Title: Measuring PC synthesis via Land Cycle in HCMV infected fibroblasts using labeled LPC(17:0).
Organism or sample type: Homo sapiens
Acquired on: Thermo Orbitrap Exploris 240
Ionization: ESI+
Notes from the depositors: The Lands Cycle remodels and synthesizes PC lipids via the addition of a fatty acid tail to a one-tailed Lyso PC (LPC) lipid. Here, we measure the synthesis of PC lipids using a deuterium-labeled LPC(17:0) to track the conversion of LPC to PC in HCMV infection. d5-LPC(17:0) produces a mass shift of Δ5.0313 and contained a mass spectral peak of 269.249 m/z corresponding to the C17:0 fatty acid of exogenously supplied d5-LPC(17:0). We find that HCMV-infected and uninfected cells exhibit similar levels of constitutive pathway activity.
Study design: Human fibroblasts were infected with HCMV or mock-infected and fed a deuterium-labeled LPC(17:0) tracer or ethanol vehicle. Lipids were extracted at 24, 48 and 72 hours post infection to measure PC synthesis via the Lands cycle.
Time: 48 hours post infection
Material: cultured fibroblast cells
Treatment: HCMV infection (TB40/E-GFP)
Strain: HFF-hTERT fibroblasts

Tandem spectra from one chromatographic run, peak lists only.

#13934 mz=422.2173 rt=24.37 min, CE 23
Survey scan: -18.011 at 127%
main peaks [above 20% of base peak]: 276.314 153.967 184.949 106.970 151.009 161.983 373.958.

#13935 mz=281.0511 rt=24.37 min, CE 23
main peaks [above 20% of base peak]: 281.051 202.066 99.125 217.749.

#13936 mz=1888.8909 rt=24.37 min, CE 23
main peaks [above 20% of base peak]: 1457.391 1476.539 204.468 1747.216 171.073 171.848 301.885.

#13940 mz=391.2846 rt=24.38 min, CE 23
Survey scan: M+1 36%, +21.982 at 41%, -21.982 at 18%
main peaks [above 20% of base peak]: 138.982 98.026 88.978 287.351 162.180.

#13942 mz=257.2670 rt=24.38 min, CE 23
main peaks [above 20% of base peak]: 257.267. other peaks [below 20%]: 63.576 52.076 59.267 137.639 55.837 169.536 70.786 105.420 61.607.

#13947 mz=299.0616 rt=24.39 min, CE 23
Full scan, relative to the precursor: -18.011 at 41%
main peaks [above 20% of base peak]: 299.062 63.460 50.419 77.685 60.825 62.316 61.395 138.661.

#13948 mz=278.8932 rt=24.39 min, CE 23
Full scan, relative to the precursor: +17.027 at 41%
main peaks [above 20% of base peak]: 106.873 221.980 212.220.

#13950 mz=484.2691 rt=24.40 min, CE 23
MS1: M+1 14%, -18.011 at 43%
main peaks [above 20% of base peak]: 484.275 52.343 111.377 223.277 58.509 131.697 87.923 64.557 111.740 163.707 89.504 121.319 114.625.

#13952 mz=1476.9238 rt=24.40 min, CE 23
main peaks [above 20% of base peak]: 153.808 516.417 514.195 783.194 158.999.

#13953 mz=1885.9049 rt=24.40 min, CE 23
main peaks [above 20% of base peak]: 225.488 1483.806 1486.447 345.025 167.361 354.466 188.561.

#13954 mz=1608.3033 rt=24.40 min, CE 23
main peaks [above 20% of base peak]: 516.187 582.244 808.798 218.798 277.379 443.880 309.899 1030.201 266.513 262.806 214.295.

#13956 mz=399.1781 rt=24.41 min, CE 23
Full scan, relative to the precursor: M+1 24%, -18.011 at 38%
main peaks [above 20% of base peak]: 399.178. other peaks [below 20%]: 104.924 81.103 78.911.

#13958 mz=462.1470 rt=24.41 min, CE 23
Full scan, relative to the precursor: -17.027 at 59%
main peaks [above 20% of base peak]: 243.207 167.399 59.170 228.477 247.573 123.571 88.131 149.155.

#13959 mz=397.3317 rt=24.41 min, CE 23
main peaks [above 20% of base peak]: 397.331 78.002 73.092 268.026 110.914 201.900.

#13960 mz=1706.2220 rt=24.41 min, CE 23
main peaks [above 20% of base peak]: 823.592 1383.992 182.627 389.515 733.924 164.677 210.110 224.352 161.492.

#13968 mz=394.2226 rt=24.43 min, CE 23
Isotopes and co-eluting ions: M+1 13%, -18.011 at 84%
main peaks [above 20% of base peak]: 387.029 97.914 194.927 54.928.

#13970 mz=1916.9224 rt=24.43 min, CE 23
main peaks [above 20% of base peak]: 1463.552 170.197 160.174 334.799.

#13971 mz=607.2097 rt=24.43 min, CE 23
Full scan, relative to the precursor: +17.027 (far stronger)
main peaks [above 20% of base peak]: 132.641 69.935 83.127 115.018 279.483 102.340 115.527 483.829 143.690 148.464.

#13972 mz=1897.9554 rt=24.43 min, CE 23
main peaks [above 20% of base peak]: 187.783 1062.436 997.512 1449.554 194.209 619.341 203.520 1183.711 219.905 357.495 445.782.

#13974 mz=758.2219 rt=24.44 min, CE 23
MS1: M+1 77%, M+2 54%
main peaks [above 20% of base peak]: 299.062 429.088 503.108 355.070 415.037 359.028 281.051. other peaks [below 20%]: 239.095 221.085 149.045 225.044 758.221 167.055 295.104 341.019 202.066 369.122 184.073.

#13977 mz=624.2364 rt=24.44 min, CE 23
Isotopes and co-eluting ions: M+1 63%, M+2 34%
main peaks [above 20% of base peak]: 212.754 130.459 255.550 106.731 241.260.

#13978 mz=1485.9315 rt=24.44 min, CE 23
main peaks [above 20% of base peak]: 1172.884 382.464 238.886 294.836 360.706.

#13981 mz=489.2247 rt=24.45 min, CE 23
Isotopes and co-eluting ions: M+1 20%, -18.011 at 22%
main peaks [above 20% of base peak]: 489.225. other peaks [below 20%]: 53.900 176.025 126.020 70.082 181.963 190.944 98.011.

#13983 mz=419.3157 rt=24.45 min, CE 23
main peaks [above 20% of base peak]: 350.893 156.204 404.372 169.127 121.085 231.815 351.343 403.805 386.120 393.377.

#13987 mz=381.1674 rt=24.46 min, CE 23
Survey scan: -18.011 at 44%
main peaks [above 20% of base peak]: 381.167. other peaks [below 20%]: 173.038 254.867 127.855.

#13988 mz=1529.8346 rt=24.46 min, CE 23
main peaks [above 20% of base peak]: 394.704 403.321 1143.367 995.621 681.008 275.237 300.588.

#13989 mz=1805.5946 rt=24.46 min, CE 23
main peaks [above 20% of base peak]: 952.494 1431.206 1325.318 1139.812 298.097 1578.985 204.501 800.597 395.758 723.672.

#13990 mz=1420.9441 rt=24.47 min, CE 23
main peaks [above 20% of base peak]: 1014.573 1030.962 259.874 1169.305.

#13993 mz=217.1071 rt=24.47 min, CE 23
main peaks [above 20% of base peak]: 217.107 155.071. other peaks [below 20%]: 153.865 124.986 188.066.

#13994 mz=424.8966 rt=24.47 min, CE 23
main peaks [above 20% of base peak]: 196.186 88.080 235.019.

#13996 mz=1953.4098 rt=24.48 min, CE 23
main peaks [above 20% of base peak]: 338.413 1031.266 248.405 394.608 181.375 538.906 445.594 284.950 158.058.

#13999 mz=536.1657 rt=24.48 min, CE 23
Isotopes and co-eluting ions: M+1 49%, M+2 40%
main peaks [above 20% of base peak]: 299.062 281.051 503.108 86.026 415.039 342.889 95.039 66.951 336.753 81.915.

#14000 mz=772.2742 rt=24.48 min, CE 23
main peaks [above 20% of base peak]: 221.085 338.982 107.220 453.597 88.367 128.689 102.789 93.536 500.288 118.335.

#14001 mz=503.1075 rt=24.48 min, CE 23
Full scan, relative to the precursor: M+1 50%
main peaks [above 20% of base peak]: 299.062 415.037 281.051 167.055 86.012 190.096 236.869 459.452.

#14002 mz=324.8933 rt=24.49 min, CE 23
main peaks [above 20% of base peak]: 55.935 134.100 56.893.

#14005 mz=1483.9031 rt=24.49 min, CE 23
main peaks [above 20% of base peak]: 381.234 389.026 1207.963 197.248 1077.849 342.240.

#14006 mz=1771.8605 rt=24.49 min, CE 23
main peaks [above 20% of base peak]: 293.000 489.189 158.240 1624.353 224.886 247.885 1511.760.

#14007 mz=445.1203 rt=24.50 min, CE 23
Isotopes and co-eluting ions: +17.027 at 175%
main peaks [above 20% of base peak]: 359.029 298.871 84.484 95.724 410.564 216.750 199.564 82.763 217.352 52.219.

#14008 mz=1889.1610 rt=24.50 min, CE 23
main peaks [above 20% of base peak]: 652.572 1149.182 274.467 191.975 175.267 902.541 960.216 325.859 311.360.

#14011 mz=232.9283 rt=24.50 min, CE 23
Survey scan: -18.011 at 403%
main peaks [above 20% of base peak]: 146.074 88.978 68.953.

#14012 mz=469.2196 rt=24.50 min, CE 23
main peaks [above 20% of base peak]: 469.219 433.336 111.943 266.725 100.040 91.067.

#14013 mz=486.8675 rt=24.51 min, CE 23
main peaks [above 20% of base peak]: 94.891 325.072 171.171 53.961.

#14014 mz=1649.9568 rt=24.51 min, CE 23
main peaks [above 20% of base peak]: 1164.443 914.856 377.444 377.869 512.546 249.048 208.477 193.779.

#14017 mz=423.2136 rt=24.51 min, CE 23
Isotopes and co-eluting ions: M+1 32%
main peaks [above 20% of base peak]: 423.214. other peaks [below 20%]: 104.023 241.941 65.951 61.914 111.121.

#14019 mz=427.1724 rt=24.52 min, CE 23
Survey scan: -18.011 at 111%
main peaks [above 20% of base peak]: 427.173 93.141 64.125. other peaks [below 20%]: 53.492 152.397 77.820 110.235 104.010 76.298 76.021 97.384.

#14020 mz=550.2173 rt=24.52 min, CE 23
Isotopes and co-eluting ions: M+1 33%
main peaks [above 20% of base peak]: 94.469 82.600 86.069 284.538 83.536.

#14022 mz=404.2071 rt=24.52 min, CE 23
main peaks [above 20% of base peak]: 155.017 225.042 180.926 87.931 253.082 256.824 343.356 157.173.

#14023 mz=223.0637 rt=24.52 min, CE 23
main peaks [above 20% of base peak]: 223.064. other peaks [below 20%]: 143.003 51.529 85.629 55.544 68.480 69.253 71.848.

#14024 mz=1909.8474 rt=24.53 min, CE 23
main peaks [above 20% of base peak]: 1298.759 1315.536 208.746 336.070 752.993 278.361 334.693.

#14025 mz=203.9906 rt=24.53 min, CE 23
main peaks [above 20% of base peak]: 203.991. other peaks [below 20%]: 178.147 143.888.

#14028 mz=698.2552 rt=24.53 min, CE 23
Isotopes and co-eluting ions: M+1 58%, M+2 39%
main peaks [above 20% of base peak]: 295.103 221.085 369.121 80.948 239.095 88.978 548.821 431.488 110.942 96.006 275.762 165.073.
